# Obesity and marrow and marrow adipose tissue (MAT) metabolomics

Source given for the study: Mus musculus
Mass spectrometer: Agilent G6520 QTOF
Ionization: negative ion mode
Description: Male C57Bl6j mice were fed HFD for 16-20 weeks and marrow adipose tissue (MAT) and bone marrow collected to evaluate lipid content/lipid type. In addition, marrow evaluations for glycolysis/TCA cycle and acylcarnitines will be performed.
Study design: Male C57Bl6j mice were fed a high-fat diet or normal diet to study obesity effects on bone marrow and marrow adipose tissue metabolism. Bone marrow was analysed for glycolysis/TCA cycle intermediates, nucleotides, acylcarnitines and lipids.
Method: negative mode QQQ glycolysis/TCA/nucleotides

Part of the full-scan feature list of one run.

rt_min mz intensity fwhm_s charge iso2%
27.54 709.359 8.3e2 35 - -
27.56 248.050 1.2e3 20 - -
27.56 177.042 9.0e2 23 - -
27.58 683.340 9.0e2 9 - -
27.58 474.844 8.6e2 25 - -
27.58 528.290 7.7e2 21 - -
27.59 637.342 1.6e3 19 - -
27.59 288.069 1.2e3 60 - -
27.59 459.310 1.0e3 7 - -
27.59 419.277 1.0e3 16 - -
27.61 532.316 1.3e3 60 - -
27.61 460.236 1.1e3 8 - -
27.61 312.171 8.2e2 11 - -
27.63 338.899 1.4e3 34 - -
27.63 253.019 1.3e3 19 - -
27.63 681.356 1.2e3 15 - -
27.63 500.268 8.4e2 6 - -
27.64 516.285 1.1e3 20 - -
27.64 304.066 1.0e3 63 - -
27.64 415.181 9.9e2 15 - -
27.64 545.293 9.8e2 31 - -
27.64 235.924 9.8e2 49 - -
27.64 397.867 9.0e2 33 - -
27.66 473.277 1.8e3 5 - -
27.66 445.251 1.2e3 6 - -
27.66 233.061 1.1e3 29 - -
27.66 545.305 1.1e3 11 - -
27.66 329.926 1.1e3 18 - -
27.66 214.917 9.8e2 36 - -
27.68 313.909 1.5e3 16 - -
27.68 546.313 1.1e3 21 - -
27.68 270.909 9.7e2 9 - -
27.68 763.345 7.9e2 55 - -
27.69 260.922 1.2e3 32 - -
27.69 263.060 8.0e2 26 - -
27.71 309.104 1.5e3 102 - -
27.71 276.056 1.0e3 16 - -
27.71 518.293 9.4e2 11 - -
27.71 581.361 8.7e2 14 - -
27.71 543.297 8.0e2 8 - -
27.71 438.974 7.9e2 7 - -
27.73 119.019 1.8e3 63 - -
27.73 420.233 8.5e2 10 - -
27.74 473.271 1.9e3 29 - -
27.74 490.283 1.7e3 62 - -
27.74 474.260 1.4e3 66 - -
27.78 199.006 9.8e2 7 - -
27.78 275.111 8.5e2 7 - -
27.79 230.919 1.1e3 31 - -
27.79 285.050 7.7e2 81 - -
27.81 550.773 1.1e3 11 - -
27.81 194.942 1.0e3 5 - -
27.81 173.078 9.1e2 53 - -
27.81 341.113 8.7e2 12 - -
27.81 116.073 8.4e2 17 - -
27.81 298.824 8.2e2 9 - -
27.81 108.938 8.1e2 7 - -
27.83 126.905 1.8e3 5 - -
27.83 346.880 1.8e3 136 1 64
27.83 186.047 1.7e3 9 - -
27.83 196.813 1.6e3 7 - -
27.83 412.831 1.5e3 6 - -
27.83 217.008 1.5e3 3 - -
27.83 490.806 1.5e3 6 1 -
27.83 144.872 1.4e3 5 - -
27.83 165.838 1.4e3 10 - -
27.83 130.088 1.4e3 6 - -
27.83 430.839 1.4e3 12 - -
27.83 188.984 1.3e3 11 - -
27.83 116.961 1.3e3 10 - -
27.83 808.123 1.2e3 10 - -
27.83 194.990 1.2e3 20 - -
27.83 265.940 1.2e3 5 - -
27.83 246.886 1.2e3 7 - -
27.83 267.938 1.1e3 6 - -
27.83 137.036 1.0e3 13 - -
27.83 108.903 1.0e3 5 - -
27.83 59.015 1.0e3 20 - -
27.83 141.876 1.0e3 7 - -
27.83 150.945 1.0e3 7 - -
27.83 231.981 9.9e2 7 - -
27.83 152.940 9.8e2 7 - -
27.83 258.824 9.7e2 13 - -
27.83 424.859 9.6e2 12 - -
27.83 238.980 9.4e2 27 - -
27.83 371.893 9.2e2 7 - -
27.83 141.019 9.0e2 6 - -
27.83 244.986 8.7e2 28 - -
27.83 249.976 8.5e2 25 - -
27.83 350.861 8.3e2 11 - -
27.83 124.009 8.3e2 6 - -
27.83 373.903 8.2e2 11 - -
27.83 285.098 8.0e2 19 - -
27.86 335.799 1.9e3 17 - -
27.86 335.918 1.2e3 9 - -
27.86 301.821 1.0e3 16 - -
27.86 276.055 8.1e2 6 - -
27.86 145.055 7.8e2 7 - -
27.88 223.845 1.0e3 8 - -
27.89 170.835 1.8e3 16 - -
27.89 168.838 1.2e3 14 - -
27.89 177.043 1.0e3 30 - -
27.89 171.104 1.0e3 17 - -
27.89 253.829 9.1e2 15 - -
27.89 337.797 8.5e2 17 - -
27.89 195.938 8.0e2 12 - -
27.91 298.827 1.1e3 14 - -
27.93 375.805 7.8e2 19 - -
27.94 435.286 8.9e2 26 - -
27.96 475.289 1.0e3 13 - -
27.96 241.216 9.5e2 9 - -
27.96 544.308 8.8e2 7 - -
27.98 504.293 1.5e3 38 - -
27.98 423.096 8.5e2 50 - -
27.98 415.183 8.1e2 31 - -
27.99 458.225 9.6e2 15 - -
27.99 477.267 9.4e2 22 - -
27.99 174.837 9.1e2 5 - -
27.99 431.189 8.0e2 5 - -
28.01 326.025 1.6e3 24 - -
28.01 172.839 1.2e3 10 - -
28.01 531.308 1.1e3 6 - -
28.01 367.889 8.5e2 76 - -
28.02 532.322 9.7e2 14 - -
28.02 543.299 9.2e2 23 - -
28.02 432.264 8.9e2 24 - -
28.02 581.366 8.3e2 11 - -
28.02 506.294 8.1e2 5 - -
28.02 579.334 7.9e2 16 1 -
28.04 445.246 1.1e3 8 - -
28.04 331.925 9.9e2 30 - -
28.04 471.265 9.1e2 15 - -
28.04 367.065 8.2e2 7 - -
28.06 332.918 1.3e3 19 - -
28.06 360.148 1.2e3 11 - -
28.06 673.351 1.2e3 34 - -
28.06 422.233 1.0e3 28 - -
28.06 480.976 9.1e2 36 - -
28.06 235.922 8.7e2 10 - -
28.06 581.355 8.4e2 45 - -
28.06 617.350 8.1e2 19 - -
28.06 332.139 7.7e2 16 - -
28.07 491.275 1.2e3 31 - -
28.07 390.133 1.1e3 37 - -
28.07 586.347 8.0e2 58 - -
28.09 290.911 1.5e3 13 - -
28.09 193.056 9.8e2 58 - -
28.11 440.876 1.1e3 96 - -
28.11 516.284 1.0e3 13 - -
28.11 545.293 9.0e2 32 - -
28.11 698.359 8.3e2 11 - -
28.11 408.283 7.7e2 37 - -
28.12 505.281 1.6e3 66 - -
28.12 447.273 1.1e3 12 - -
28.12 623.325 9.5e2 45 - -
28.14 194.909 1.5e3 15 - -
28.14 389.124 1.5e3 23 - -
28.14 765.350 9.0e2 75 - -
28.16 291.103 1.0e3 21 - -
28.16 367.070 9.1e2 18 - -
28.16 214.917 8.7e2 26 - -
28.16 272.889 8.7e2 21 - -
28.16 622.326 8.1e2 43 - -
28.19 276.053 1.5e3 40 - -
28.19 253.019 1.4e3 16 - -
28.19 372.140 9.1e2 29 - -
28.19 514.286 8.5e2 34 - -
28.21 346.095 1.0e3 19 - -
28.21 174.062 8.7e2 22 - -
28.21 318.068 8.4e2 7 - -
28.22 464.276 8.8e2 20 - -
28.22 404.994 8.5e2 13 - -
28.24 473.275 1.6e3 12 - -
28.24 531.298 1.4e3 106 - -
28.24 416.272 1.1e3 43 - -
28.26 418.231 1.0e3 22 - -
28.26 356.998 1.0e3 42 - -
28.26 475.286 9.5e2 20 - -
28.27 447.266 1.0e3 7 - -
28.27 494.972 9.7e2 78 - -
28.27 617.349 9.2e2 40 - -
28.27 435.293 8.7e2 13 - -
28.27 358.160 8.3e2 12 - -
28.29 335.906 1.8e3 188 - -
28.29 276.934 1.4e3 26 - -
28.29 471.260 1.1e3 96 - -
28.29 445.243 1.1e3 10 - -
28.29 195.036 1.0e3 21 - -
28.31 459.310 9.0e2 24 - -
28.31 417.185 7.7e2 30 - -
28.32 438.968 9.6e2 138 - -
28.32 474.846 7.7e2 42 - -
28.34 198.956 1.7e3 274 - -
28.34 447.271 1.1e3 21 - -
28.34 485.267 1.0e3 35 - -
28.36 275.107 1.0e3 10 - -
28.37 683.343 8.1e2 62 - -
28.39 331.104 1.8e3 61 - -
28.39 431.184 8.1e2 19 - -
28.39 591.328 7.9e2 31 - -
28.41 326.027 1.4e3 12 - -
28.41 235.925 1.1e3 33 - -
28.41 442.872 1.1e3 77 - -
28.41 500.267 1.0e3 28 - -
28.42 517.285 1.8e3 36 - -
28.42 253.018 1.5e3 10 - -
28.42 663.347 1.3e3 99 - -
28.42 474.258 1.1e3 5 - -
28.42 172.835 8.9e2 15 - -
28.42 432.267 8.8e2 27 - -
28.44 419.216 1.2e3 35 - -
28.44 460.238 1.2e3 19 - -
28.44 233.062 1.0e3 8 - -
28.46 357.001 9.0e2 7 - -
28.47 259.923 1.6e3 53 - -
28.47 389.127 1.6e3 20 - -
28.47 326.024 1.4e3 14 - -
28.49 528.289 8.1e2 44 - -
28.49 579.332 8.0e2 33 - -
28.49 367.065 7.8e2 6 - -
28.51 309.105 9.5e2 37 - -
28.52 664.337 9.1e2 75 - -
28.54 499.277 1.1e3 19 - -
28.54 445.245 1.0e3 8 - -
28.56 755.379 8.5e2 81 - -
28.57 389.123 1.5e3 74 - -
28.57 544.305 7.9e2 15 - -
28.59 390.129 1.0e3 16 - -
28.59 360.145 8.9e2 21 - -
28.61 253.019 1.5e3 37 - -
28.61 291.101 8.5e2 13 - -
28.61 665.337 8.4e2 70 - -
28.62 543.292 1.0e3 27 - -
28.64 446.239 1.2e3 12 - -
28.64 519.281 8.1e2 67 - -
28.64 171.138 7.9e2 50 - -
28.65 326.025 1.7e3 101 - -
28.65 473.270 1.4e3 46 - -
28.65 474.251 1.1e3 9 - -
28.65 681.347 1.1e3 5 - -
28.67 402.999 1.7e3 313 - -
28.67 530.321 1.5e3 9 - -
28.67 516.278 9.5e2 11 - -
28.67 432.272 9.4e2 9 - -
28.67 475.278 8.5e2 25 - -
28.67 174.061 8.5e2 25 - -
28.67 372.138 8.4e2 30 - -
28.69 276.052 1.5e3 76 - -
28.69 517.284 1.5e3 51 - -
28.69 317.095 1.3e3 60 - -
28.69 637.340 1.1e3 38 - -
28.69 419.216 1.1e3 26 - -
28.69 348.882 9.4e2 50 - -
28.69 545.292 8.5e2 20 - -
28.70 460.241 9.7e2 24 - -
28.70 329.929 9.5e2 57 - -
28.70 514.290 9.0e2 38 - -
28.72 338.899 1.5e3 87 - -
28.72 395.871 8.2e2 96 - -
28.74 499.276 9.5e2 28 - -
28.74 458.219 8.6e2 5 - -
28.75 329.096 1.5e3 60 - -
28.75 449.292 1.0e3 79 - -
28.75 289.096 8.1e2 8 - -
28.77 504.288 1.5e3 48 - -
28.77 304.066 1.3e3 62 - -
28.77 491.275 9.9e2 11 - -
28.77 447.265 9.3e2 14 - -
28.77 380.908 8.8e2 86 - -
28.79 212.932 1.8e3 181 - -
28.79 270.902 1.5e3 12 - -
28.80 275.107 1.2e3 17 - -
28.80 673.347 1.2e3 53 - -
28.80 531.295 1.2e3 7 - -
28.82 418.236 9.2e2 11 - -
28.82 491.268 8.6e2 5 - -
28.84 227.200 9.9e2 10 - -
28.84 259.819 8.2e2 58 - -
28.84 543.301 7.9e2 8 - -
28.85 250.982 1.7e3 27 - -
28.85 293.896 9.5e2 10 - -
28.85 636.363 8.0e2 19 - -
28.87 500.263 8.6e2 14 - -
28.87 397.868 8.4e2 157 - -
28.89 415.179 9.0e2 36 - -
28.89 214.918 8.7e2 21 - -
28.89 191.020 7.9e2 18 - -
28.90 294.892 1.1e3 75 - -
28.90 390.130 1.0e3 67 - -
28.90 474.253 9.3e2 50 - -
28.90 514.292 8.8e2 15 - -
28.90 434.298 8.1e2 9 - -
28.90 431.185 7.8e2 26 - -
28.92 259.925 1.3e3 6 - -
28.92 309.101 1.1e3 10 - -
28.94 329.094 1.4e3 18 - -
28.94 297.032 9.1e2 31 - -
28.95 249.976 1.2e3 68 - -
28.95 458.225 8.3e2 30 - -
28.97 341.035 1.6e3 162 - -
28.97 331.923 1.0e3 23 - -
28.99 332.919 1.6e3 224 - -
28.99 291.104 8.6e2 22 - -
29.00 697.352 1.2e3 85 1 -
29.00 423.093 8.0e2 31 - -
29.00 459.308 7.9e2 53 - -
29.02 177.042 1.5e3 64 - -
29.02 346.880 1.4e3 106 1 -
29.02 446.244 1.1e3 19 - -
29.02 485.272 8.6e2 12 - -
29.04 346.097 1.1e3 88 - -
29.04 275.108 8.6e2 10 - -
29.05 527.279 1.1e3 88 - -
29.05 471.256 9.3e2 23 - -
29.07 445.247 9.4e2 14 - -
29.07 431.179 7.9e2 9 - -
29.09 480.979 7.9e2 20 - -
29.10 214.915 9.6e2 13 - -
29.12 329.925 8.5e2 11 - -
29.14 235.923 1.1e3 51 - -
29.14 516.284 9.7e2 20 - -
29.14 661.378 8.9e2 10 - -
29.15 309.103 1.1e3 62 - -
29.15 275.105 8.5e2 11 - -
29.15 544.301 7.8e2 36 - -
29.17 505.275 1.3e3 6 - -
29.17 263.061 9.8e2 19 - -
29.19 304.066 1.4e3 25 - -
29.19 352.858 1.0e3 14 - -
29.19 415.183 9.1e2 19 - -
29.20 330.087 8.6e2 105 - -
29.22 462.268 1.3e3 11 - -
29.22 317.097 1.3e3 28 - -
29.22 661.371 1.1e3 51 - -
29.22 491.272 8.9e2 32 - -
29.22 235.921 8.6e2 15 - -
29.24 372.137 9.3e2 20 - -
29.25 475.281 8.6e2 34 - -
29.27 445.233 1.2e3 39 - -
29.27 516.289 8.8e2 22 - -
29.27 447.265 8.1e2 9 - -
29.29 260.920 1.1e3 13 - -
29.29 249.115 8.9e2 6 - -
29.30 365.890 1.3e3 6 - -
29.30 490.282 1.2e3 41 - -
29.30 418.232 8.9e2 30 - -
29.32 637.344 9.8e2 68 - -
29.33 422.231 1.0e3 125 - -
29.33 275.109 8.9e2 15 - -
29.35 329.096 1.4e3 16 - -
29.35 331.106 1.4e3 9 - -
29.35 367.063 1.1e3 50 - -
29.35 727.361 1.0e3 7 - -
29.35 699.356 9.2e2 24 - -
29.35 545.300 8.4e2 15 - -
29.37 256.238 1.9e3 173 - -
29.37 250.983 1.6e3 31 - -
29.37 407.281 1.5e3 16 - -
29.37 326.022 1.5e3 9 - -
29.37 473.269 1.2e3 14 - -
29.37 270.899 1.2e3 17 - -
29.37 505.281 1.2e3 46 - -
29.37 504.287 1.1e3 34 - -
29.37 270.934 8.2e2 17 - -
29.37 297.031 8.0e2 18 - -
29.38 193.057 8.8e2 48 - -
29.38 447.271 8.5e2 16 - -
29.38 545.292 7.8e2 28 - -
29.40 394.979 1.2e3 134 - -
29.40 233.062 1.1e3 17 - -
29.40 474.249 8.6e2 7 - -
29.43 404.996 9.1e2 89 - -
29.43 460.236 9.1e2 43 - -
29.45 432.266 8.5e2 17 - -
29.45 253.219 7.8e2 33 - -
29.45 579.329 7.7e2 68 - -
29.47 502.259 1.5e3 6 - -
29.48 164.838 8.4e2 37 - -
29.50 119.020 1.5e3 107 - -
29.50 445.240 9.5e2 9 - -
29.52 259.923 1.6e3 212 - -
29.53 440.879 9.2e2 7 - -
29.55 241.219 9.7e2 78 - -
29.55 494.968 9.2e2 5 - -
29.57 407.283 1.1e3 62 - -
29.57 235.925 9.6e2 143 - -
29.57 471.258 7.9e2 13 - -
29.58 501.268 1.8e3 87 - -
29.58 517.282 1.3e3 64 - -
29.60 431.183 9.0e2 27 - -
29.62 331.106 1.7e3 8 - -
29.62 442.869 1.0e3 83 - -
29.62 263.056 8.1e2 12 - -
29.63 472.253 1.2e3 15 - -
29.63 516.278 9.0e2 23 - -
29.63 191.021 7.9e2 89 - -
29.68 352.860 1.1e3 43 - -
29.68 446.246 9.6e2 20 - -
29.70 250.046 8.8e2 6 - -
29.72 317.096 1.2e3 29 - -
